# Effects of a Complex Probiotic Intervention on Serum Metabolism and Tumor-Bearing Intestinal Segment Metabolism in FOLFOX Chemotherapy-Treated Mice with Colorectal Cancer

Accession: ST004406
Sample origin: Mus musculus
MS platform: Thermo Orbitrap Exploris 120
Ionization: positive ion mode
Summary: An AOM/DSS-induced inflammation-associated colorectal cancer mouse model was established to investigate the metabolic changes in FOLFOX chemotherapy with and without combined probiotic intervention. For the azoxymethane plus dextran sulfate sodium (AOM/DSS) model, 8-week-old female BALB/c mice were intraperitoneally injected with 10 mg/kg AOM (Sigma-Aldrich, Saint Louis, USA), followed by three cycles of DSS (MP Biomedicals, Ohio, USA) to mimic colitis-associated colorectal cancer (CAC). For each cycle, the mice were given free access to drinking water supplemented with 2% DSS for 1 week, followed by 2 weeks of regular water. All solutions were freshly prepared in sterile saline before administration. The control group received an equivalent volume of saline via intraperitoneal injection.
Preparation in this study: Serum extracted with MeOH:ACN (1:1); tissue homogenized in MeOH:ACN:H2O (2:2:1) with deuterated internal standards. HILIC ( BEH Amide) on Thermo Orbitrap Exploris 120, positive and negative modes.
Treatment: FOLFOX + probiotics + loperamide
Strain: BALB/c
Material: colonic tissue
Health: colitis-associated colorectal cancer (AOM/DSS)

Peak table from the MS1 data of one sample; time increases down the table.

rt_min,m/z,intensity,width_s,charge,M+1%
3.08,536.763,3.9e5,5,-,-
3.08,246.156,3.2e5,3,-,-
3.08,550.676,2.4e5,4,-,-
3.09,376.788,1.4e6,6,-,-
3.09,478.742,7.6e5,5,-,-
3.09,674.675,5.8e5,4,-,-
3.09,378.786,4.8e5,6,-,-
3.09,338.832,3.7e5,5,-,-
3.09,774.632,3.5e5,5,-,-
3.09,454.698,3.0e5,5,-,-
3.09,614.653,2.7e5,5,-,-
3.09,120.095,2.6e5,4,-,-
3.09,438.788,2.5e5,5,-,-
3.10,370.754,2.6e6,5,-,-
3.10,414.743,1.8e6,5,-,-
3.10,638.699,1.7e6,5,1,20
3.10,476.744,1.5e6,6,-,-
3.10,372.752,1.1e6,5,-,-
3.10,129.113,1.1e6,6,-,-
3.10,576.699,1.1e6,5,1,17
3.10,276.831,1.0e6,6,-,-
3.10,234.840,9.6e5,7,-,-
3.10,676.653,9.1e5,5,1,24
3.10,416.742,7.4e5,5,-,-
3.10,260.171,5.3e5,4,-,-
3.10,452.699,5.3e5,5,-,-
3.10,776.610,5.1e5,4,1,44
3.10,538.743,4.7e5,5,-,-
3.10,318.783,4.4e5,7,-,-
3.10,876.569,4.2e5,4,1,49
3.10,516.698,4.1e5,5,-,-
3.10,738.654,4.0e5,5,1,29
3.10,120.096,3.4e5,5,-,-
3.10,196.952,2.7e5,12,-,-
3.10,278.829,2.6e5,6,-,-
3.10,840.611,2.6e5,5,-,-
3.11,286.105,2.8e6,3,-,-
3.11,162.112,1.2e6,3,-,-
3.11,174.123,1.1e6,3,-,-
3.11,514.699,7.9e5,5,-,-
3.11,838.612,3.7e5,4,-,-
3.11,120.108,3.4e5,3,-,-
3.11,120.048,3.2e5,5,-,-
3.11,188.128,2.4e5,3,-,-
3.11,642.697,2.3e5,5,-,-
3.12,83.060,1.1e6,4,-,-
3.12,415.738,4.2e5,9,-,-
3.12,477.739,2.9e5,9,-,-
3.14,218.138,1.1e6,3,-,-
3.14,333.793,3.6e5,11,-,-
3.14,116.030,2.6e5,3,-,-
3.15,122.082,1.0e6,3,-,-
3.15,158.188,3.5e5,3,-,-
3.15,161.198,3.3e5,3,-,-
3.15,344.085,3.0e5,3,-,-
3.16,167.244,2.4e6,3,-,-
3.16,83.120,1.1e6,4,-,-
3.16,170.254,5.2e5,3,-,-
3.16,130.086,4.3e5,6,-,-
3.18,146.081,7.7e5,5,-,-
3.18,90.055,7.6e5,2,-,-
3.19,217.118,1.9e6,3,1,11
3.19,196.097,9.7e5,3,-,-
3.19,131.118,6.4e5,8,-,-
3.19,85.129,4.5e5,3,-,-
3.19,186.112,2.9e5,4,-,-
3.19,277.827,2.5e5,11,-,-
3.19,302.219,2.3e5,3,-,-
3.20,173.103,2.7e6,8,1,6
3.20,70.065,1.8e6,14,1,6
3.20,112.087,1.7e6,9,-,-
3.20,283.062,1.6e6,3,-,-
3.20,184.090,1.6e6,3,1,9
3.20,148.097,1.5e6,9,1,8
3.20,149.046,5.8e5,6,-,-
3.20,150.038,5.8e5,6,-,-
3.20,285.119,5.5e5,3,-,-
3.20,212.092,5.4e5,3,-,-
3.20,228.080,4.9e5,3,-,-
3.20,168.077,4.3e5,6,-,-
3.20,378.081,3.8e5,2,-,-
3.20,117.102,3.3e5,14,-,-
3.20,202.119,2.4e5,5,-,-
3.20,409.244,2.4e5,4,-,-
3.20,344.147,2.4e5,3,-,-
3.20,226.154,2.3e5,4,-,-
3.20,88.087,2.3e5,7,-,-
3.21,199.119,1.5e6,4,1,8
3.21,75.055,1.2e6,13,-,-
3.21,198.076,7.9e5,3,-,-
3.21,205.118,3.9e5,8,-,-
3.21,157.097,3.7e5,5,-,-
3.21,144.102,2.4e5,3,-,-
3.23,241.155,1.7e6,10,-,-
3.23,104.071,1.7e6,3,-,-
3.23,298.813,8.7e5,12,-,-
3.23,188.103,6.1e5,3,-,-
3.23,127.098,5.3e5,10,-,-
3.23,127.123,5.0e5,12,-,-
3.23,195.881,4.2e5,13,-,-
3.23,229.155,4.1e5,10,-,-
3.23,516.314,3.4e5,3,-,-
3.23,354.780,2.8e5,12,-,-
3.24,109.076,2.8e6,6,1,6
3.24,83.060,2.1e6,9,1,6
3.24,230.186,1.7e6,5,1,14
3.24,97.076,8.9e5,8,-,-
3.24,181.028,8.3e5,13,1,8
3.24,139.915,7.8e5,18,-,-
3.24,245.161,7.5e5,5,-,-
3.24,160.108,6.9e5,4,-,-
3.24,216.123,5.4e5,3,-,-
3.24,88.112,4.6e5,9,-,-
3.24,245.149,4.2e5,8,-,-
3.24,216.868,4.1e5,10,-,-
3.25,160.901,2.9e6,13,-,-
3.25,118.086,2.5e6,9,1,5
3.25,165.051,1.6e6,13,-,-
3.25,145.108,1.4e6,8,1,5
3.25,140.002,1.0e6,13,-,-
3.25,84.081,4.4e5,10,-,-
3.25,274.274,4.3e5,9,-,-
3.25,162.899,4.2e5,14,-,-
3.25,124.024,3.5e5,13,-,-
3.25,90.091,3.1e5,10,-,-
3.25,74.071,3.0e5,8,-,-
3.25,127.100,2.7e5,4,-,-
3.25,282.839,2.6e5,4,-,-
3.25,102.128,2.3e5,12,-,-
3.25,167.048,2.3e5,14,-,-
3.26,188.176,3.2e6,10,1,10
3.26,74.096,1.1e6,9,-,-
3.26,171.149,8.6e5,14,1,11
3.26,144.982,8.1e5,8,-,-
3.26,320.163,6.1e5,3,-,-
3.26,129.066,5.2e5,3,-,-
3.26,146.980,4.3e5,8,-,-
3.26,99.092,4.1e5,9,-,-
3.26,315.177,3.6e5,3,-,-
3.26,152.070,3.2e5,8,-,-
3.26,222.988,3.1e5,3,-,-
3.26,179.118,2.4e5,8,-,-
3.26,88.076,2.4e5,6,-,-
3.26,111.055,2.4e5,8,-,-
3.26,140.118,2.3e5,7,-,-
3.27,147.076,2.1e6,3,1,6
3.27,128.070,1.7e6,4,-,-
3.27,215.139,5.8e5,8,-,-
3.27,258.145,5.4e5,3,-,-
3.27,120.106,5.2e5,10,-,-
3.27,170.117,5.0e5,3,-,-
3.27,178.107,4.7e5,4,-,-
3.27,225.207,4.0e5,10,-,-
3.27,292.175,3.0e5,3,-,-
3.27,314.171,3.0e5,3,-,-
3.27,114.055,3.0e5,7,-,-
3.27,182.081,2.8e5,13,-,-
3.27,136.062,2.7e5,8,-,-
3.27,120.109,2.3e5,7,-,-
3.28,288.203,2.4e6,3,-,-
3.28,182.092,1.4e6,3,-,-
3.28,72.081,1.4e6,8,-,-
3.28,276.166,1.3e6,3,-,-
3.28,213.123,1.2e6,3,1,10
3.28,89.107,1.1e6,8,-,-
3.28,317.193,8.8e5,4,-,-
3.28,357.224,6.1e5,4,-,-
3.28,156.077,6.1e5,3,-,-
3.28,156.149,5.4e5,10,-,-
3.28,86.060,5.1e5,3,-,-
3.28,230.113,5.0e5,3,-,-
3.28,312.192,4.5e5,3,-,-
3.28,310.176,4.3e5,4,-,-
3.28,273.108,4.2e5,2,-,-
3.28,86.096,3.6e5,12,-,-
3.28,326.207,3.6e5,3,-,-
3.28,322.212,3.2e5,2,-,-
3.28,255.145,3.1e5,8,-,-
3.28,147.113,3.1e5,3,-,-
3.28,203.150,3.0e5,3,-,-
3.28,383.229,2.7e5,3,-,-
3.28,331.209,2.7e5,4,-,-
3.28,165.066,2.7e5,7,-,-
3.28,231.145,2.5e5,3,-,-
3.30,232.165,2.2e6,3,-,-
3.30,322.187,1.4e6,3,-,-
3.30,227.114,1.1e6,3,-,-
3.30,78.956,9.3e5,4,-,-
3.30,203.139,8.6e5,6,-,-
3.30,188.128,8.1e5,3,-,-
3.30,153.991,6.9e5,3,-,-
3.30,157.083,4.6e5,3,-,-
3.30,99.055,2.4e5,6,-,-
3.31,345.947,2.5e6,3,-,-
3.31,279.975,2.4e6,3,-,-
3.31,144.927,2.0e6,4,-,-
3.31,247.058,1.5e6,3,-,-
3.31,291.021,1.5e6,3,-,-
3.31,269.039,1.4e6,3,-,-
3.31,385.940,1.1e6,3,-,-
3.31,174.011,1.0e6,3,-,-
3.31,451.911,8.6e5,4,-,-
3.31,387.235,8.0e5,3,-,-
3.31,239.983,7.1e5,2,-,-
3.31,144.048,5.3e5,4,-,-
3.31,122.071,5.0e5,5,-,-
3.32,216.022,3.0e6,3,-,-
3.32,256.014,2.1e6,3,-,-
3.32,361.978,1.9e6,3,-,-
3.32,403.988,1.4e6,4,-,-
3.32,202.969,1.1e6,6,-,-
3.32,443.981,6.1e5,3,-,-
3.32,467.943,4.6e5,3,-,-
3.32,262.122,4.5e5,3,-,-
3.32,191.139,4.3e5,4,-,-
3.32,266.923,3.8e5,9,-,-
3.32,254.147,3.4e5,3,-,-
3.32,120.966,2.9e5,6,-,-
3.33,210.956,2.8e6,6,-,-
3.33,438.916,2.5e6,5,-,-
3.33,287.070,2.0e6,2,-,-
3.33,540.948,1.9e6,3,1,12
3.33,376.942,1.6e6,4,-,-
3.33,458.945,1.5e6,3,-,-
3.33,380.027,1.4e6,3,-,-
3.33,504.888,1.3e6,7,-,-
3.33,520.919,1.2e6,5,-,-
3.33,254.983,1.1e6,3,-,-
3.33,586.891,1.0e6,4,-,-
3.33,542.927,1.0e6,3,-,-
3.33,646.912,9.7e5,3,-,-
3.33,462.030,9.6e5,3,-,-
3.33,460.924,9.5e5,5,-,-
3.33,624.930,9.2e5,3,-,-
3.33,482.907,7.8e5,5,-,-
3.33,564.909,7.7e5,3,-,-
3.33,270.978,6.9e5,4,-,-
3.33,728.914,6.9e5,3,-,-
3.33,308.934,6.7e5,5,-,-
3.33,648.892,6.6e5,3,-,-
3.33,668.895,6.5e5,3,-,-
3.33,626.910,6.0e5,3,-,-
3.33,294.938,5.4e5,6,-,-
3.33,390.936,5.3e5,3,-,-
3.33,566.888,4.6e5,8,-,-
3.33,448.978,4.4e5,3,-,-
3.33,242.962,4.3e5,5,-,-
3.33,130.957,3.4e5,4,-,-
3.33,708.913,3.3e5,3,-,-
3.33,135.003,3.0e5,4,-,-
3.33,670.873,2.9e5,4,-,-
3.33,152.022,2.7e5,4,-,-
3.33,172.979,2.7e5,3,-,-
3.33,106.971,2.6e5,5,-,-
3.34,562.930,3.0e6,4,1,8
3.34,387.969,2.5e6,4,-,-
3.34,158.030,2.4e6,3,-,-
3.34,504.053,2.2e6,3,-,-
3.34,404.002,2.2e6,2,-,-
3.34,155.056,2.0e6,3,-,-
3.34,622.951,1.7e6,3,-,-
3.34,528.014,1.7e6,3,-,-
3.34,644.933,1.6e6,3,-,-
3.34,702.975,1.6e6,3,-,-
3.34,516.987,1.5e6,3,-,-
3.34,469.972,1.5e6,3,-,-
3.34,578.961,1.4e6,3,-,-
3.34,551.975,1.2e6,3,-,-
3.34,390.994,1.2e6,3,-,-
3.34,435.056,1.1e6,2,-,-
3.34,679.014,1.1e6,3,-,-
3.34,144.985,1.1e6,5,-,-
3.34,518.966,1.0e6,3,-,-
3.34,177.038,1.0e6,3,-,-
3.34,449.969,9.8e5,4,-,-
3.34,146.019,9.6e5,5,-,-
3.34,447.990,9.4e5,3,-,-
3.34,704.953,9.2e5,3,-,-
3.34,472.997,9.1e5,3,-,-
3.34,726.936,8.8e5,3,-,-
3.34,529.993,7.9e5,3,-,-
3.34,366.975,7.5e5,4,-,-
3.34,192.014,7.4e5,3,-,-
3.34,784.977,7.3e5,3,-,-
3.34,602.922,6.0e5,3,-,-
3.34,492.042,5.9e5,2,-,-
3.34,520.945,5.8e5,4,-,-
3.34,365.987,5.6e5,4,-,-
3.34,511.970,5.4e5,5,-,-
3.34,706.933,5.1e5,3,-,-
3.34,509.964,4.8e5,3,-,-
3.34,730.893,4.4e5,4,-,-
3.34,172.030,4.3e5,3,-,-
3.34,555.934,4.1e5,3,-,-
3.34,575.936,4.0e5,3,-,-
3.34,732.873,4.0e5,3,-,-
3.34,378.921,3.7e5,7,-,-
3.34,615.955,3.6e5,3,-,-
3.34,553.955,3.5e5,3,-,-
3.34,137.045,3.5e5,3,-,-
3.34,617.933,3.3e5,4,-,-
3.34,228.022,3.0e5,3,-,-
3.34,710.892,2.5e5,3,-,-
3.35,328.035,1.9e6,3,-,-
3.35,246.032,1.7e6,3,-,-
3.35,317.081,1.2e6,3,-,-
3.35,410.038,8.1e5,3,-,-
3.35,268.015,6.5e5,3,-,-
3.35,275.160,6.0e5,2,-,-
3.35,427.963,5.7e5,3,-,-
3.35,493.933,5.7e5,4,-,-
3.35,471.951,5.1e5,4,-,-
3.35,211.105,4.8e5,2,-,-
3.35,339.062,4.6e5,3,-,-
3.35,325.184,4.5e5,3,-,-
3.35,90.976,3.7e5,4,-,-
3.35,679.934,3.0e5,4,-,-
3.35,435.979,2.3e5,3,-,-
3.36,116.082,1.5e6,3,-,-
3.36,351.996,9.5e5,3,-,-
3.36,129.957,5.3e5,6,-,-
3.36,317.924,4.9e5,7,-,-
3.36,595.952,4.1e5,5,-,-
3.36,701.916,3.6e5,5,-,-
3.36,373.979,3.2e5,3,-,-
3.37,422.885,3.1e6,8,-,-
3.37,400.903,1.9e6,8,-,-
3.37,309.986,1.1e6,6,-,-
3.37,375.958,8.5e5,7,-,-
3.37,528.849,7.2e5,6,-,-
3.37,296.918,6.6e5,9,-,-
3.37,329.007,5.4e5,10,-,-
3.37,650.871,5.0e5,8,-,-
3.37,391.989,4.6e5,6,-,-
3.37,588.871,3.9e5,5,-,-
3.37,332.895,3.7e5,13,-,-
3.37,411.010,3.4e5,9,-,-
3.37,344.984,3.3e5,9,-,-
3.37,672.853,3.1e5,5,-,-
3.38,380.874,2.9e6,5,-,-
3.38,446.846,2.1e6,6,-,-
3.38,424.864,2.0e6,6,-,-
3.38,402.882,2.0e6,6,-,-
3.38,318.900,1.6e6,9,-,-
3.38,486.865,1.6e6,6,-,-
3.38,570.847,1.5e6,5,-,-
3.38,548.865,1.3e6,5,-,-
3.38,118.061,1.1e6,9,-,-
3.38,592.829,1.1e6,5,-,-
3.38,462.878,1.1e6,6,-,-
3.38,464.883,1.0e6,5,-,-
3.38,716.830,9.9e5,5,-,-
3.38,508.846,9.3e5,5,-,-
3.38,630.868,8.6e5,5,-,-
3.38,676.811,8.4e5,5,-,-
3.38,462.902,8.0e5,9,-,-
3.38,652.850,7.2e5,6,-,-
3.38,486.840,7.0e5,5,-,-
3.38,906.775,6.9e5,4,-,-
3.38,530.828,6.7e5,5,-,-
3.38,698.793,6.3e5,5,-,-
3.38,380.900,5.5e5,6,-,-
3.38,968.777,5.3e5,4,-,-
3.38,506.867,5.3e5,8,-,-
3.38,782.775,5.0e5,3,-,-
3.38,568.868,4.9e5,5,-,-
3.38,247.004,4.9e5,12,-,-
3.38,208.938,4.4e5,7,-,-
3.38,798.832,4.0e5,4,-,-
3.38,459.940,3.9e5,5,-,-
3.38,736.832,3.7e5,5,-,-
3.38,674.833,3.4e5,5,-,-
3.38,734.852,3.1e5,7,-,-
3.38,714.850,2.7e5,3,-,-
3.38,568.842,2.6e5,5,-,-
3.40,632.847,1.5e6,5,1,20
3.40,266.098,1.3e6,3,-,-
3.40,526.883,1.2e6,5,-,-
3.40,250.892,8.6e5,10,-,-
3.40,800.811,6.3e5,4,-,-
3.40,884.793,6.1e5,5,1,34
3.40,125.021,5.9e5,3,-,-
3.40,524.904,5.7e5,7,-,-
3.40,694.847,5.6e5,5,-,-
3.40,610.864,5.3e5,4,-,-
3.40,822.793,5.1e5,5,-,-
3.40,1052.757,4.7e5,4,-,-
3.40,552.811,4.5e5,6,-,-
3.40,358.893,4.4e5,4,-,-
3.40,544.881,4.2e5,8,-,-
3.40,778.829,3.8e5,4,-,-
3.40,396.849,3.3e5,6,-,-
3.40,335.927,2.9e5,12,-,-
3.40,804.757,2.3e5,4,-,-
3.41,654.829,1.3e6,5,1,29
3.41,546.886,9.2e5,6,-,-
3.41,252.928,5.4e5,6,-,-
3.41,882.815,4.4e5,5,-,-
3.41,692.867,4.2e5,4,-,-
3.41,711.887,3.0e5,5,-,-
